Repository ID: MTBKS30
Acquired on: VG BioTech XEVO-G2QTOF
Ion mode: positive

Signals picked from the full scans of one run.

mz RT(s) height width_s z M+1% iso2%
871.251 216 1.6e2 5 - - -
165.092 216 1.6e2 6 - - -
169.978 216 2.0e2 5 - - -
171.990 216 1.7e2 2 - - -
164.045 216 1.2e2 6 - - -
191.141 217 3.0e2 5 - - -
209.151 217 2.7e2 3 - - -
393.053 217 2.1e2 2 - - -
167.106 217 2.0e2 6 - - -
627.163 217 1.8e2 6 - - -
137.057 217 1.7e2 6 - - -
368.174 217 1.5e2 2 - - -
871.204 217 1.1e2 6 - - -
197.118 217 1.6e2 2 - - -
323.125 217 1.4e2 3 - - -
325.143 217 1.4e2 2 - - -
666.223 218 4.1e2 6 1 16 -
155.108 218 2.1e2 3 - - -
173.129 218 1.9e2 3 - - -
571.195 218 1.9e2 5 - - -
648.197 218 1.2e2 4 1 52 -
393.075 220 4.0e2 3 - - -
493.588 220 2.9e2 5 - - -
171.141 220 1.4e2 3 - - -
357.101 220 1.4e2 5 - - -
493.582 220 2.7e2 5 - - -
169.087 220 1.7e2 2 - - -
455.128 220 1.3e2 5 - - -
223.133 220 1.2e2 8 - - -
852.279 220 1.2e2 3 - - -
322.142 220 1.1e2 6 - - -
407.073 221 3.8e2 4 - - -
534.197 221 2.5e2 2 - - -
625.149 221 2.4e2 4 - - -
113.964 221 1.2e2 5 - - -
455.140 221 1.1e2 5 - - -
199.989 221 1.1e2 10 - - -
434.194 221 2.6e2 4 - - -
936.252 221 1.8e2 6 - - -
183.137 221 1.8e2 5 - - -
463.087 222 2.5e2 5 - - -
189.131 222 2.0e2 6 - - -
664.200 222 1.2e2 5 - - -
387.200 223 3.0e2 5 - - -
181.123 223 1.9e2 5 - - -
293.101 223 1.9e2 2 - - -
211.134 223 1.2e2 6 - - -
199.133 223 1.2e2 5 - - -
373.071 223 3.6e2 6 - - -
549.180 223 3.1e2 5 - - -
936.236 223 1.8e2 4 - - -
527.606 223 1.2e2 4 - - -
393.078 224 2.9e2 7 - - -
519.198 224 2.6e2 6 - - -
242.175 224 1.9e2 4 - - -
466.095 224 1.7e2 4 - - -
153.127 224 1.4e2 11 - - -
375.151 224 1.2e2 5 - - -
375.064 225 1.9e2 2 - - -
506.096 225 1.5e2 6 - - -
816.277 225 1.2e2 5 - - -
537.201 225 1.9e2 5 - - -
526.618 225 1.6e2 5 - - -
169.977 225 1.4e2 3 - - -
149.933 225 1.1e2 8 - - -
443.221 226 2.6e2 4 - - -
549.163 226 2.2e2 6 - - -
709.195 226 1.8e2 7 - - -
636.245 226 1.7e2 8 - - -
107.085 226 1.4e2 5 - - -
550.176 226 1.4e2 7 - - -
417.155 228 1.4e2 6 - - -
153.088 228 1.3e2 7 - - -
164.070 228 1.2e2 5 - - -
629.188 228 1.2e2 6 - - -
934.267 229 2.4e2 3 - - -
110.022 229 1.7e2 7 - - -
645.198 229 1.4e2 6 - - -
209.150 230 3.6e2 7 - - -
837.284 230 1.5e2 6 - - -
209.154 230 4.2e2 7 - - -
986.313 230 2.1e2 3 - - -
517.121 230 2.1e2 4 - - -
693.277 230 1.3e2 5 - - -
130.969 231 1.8e2 3 - - -
934.239 231 1.5e2 8 - - -
161.132 231 1.4e2 8 - - -
189.128 232 3.2e2 5 - - -
164.044 232 2.4e2 4 - - -
365.135 232 3.3e2 4 - - -
189.122 232 1.7e2 7 - - -
604.258 232 1.7e2 6 - - -
572.281 232 1.6e2 5 - - -
429.179 232 1.3e2 3 - - -
630.202 233 2.2e2 4 - - -
629.155 233 1.5e2 4 - - -
917.264 233 1.8e2 4 - - -
1164.341 233 1.7e2 3 - - -
633.238 233 1.3e2 7 - - -
369.109 233 1.5e2 6 - - -
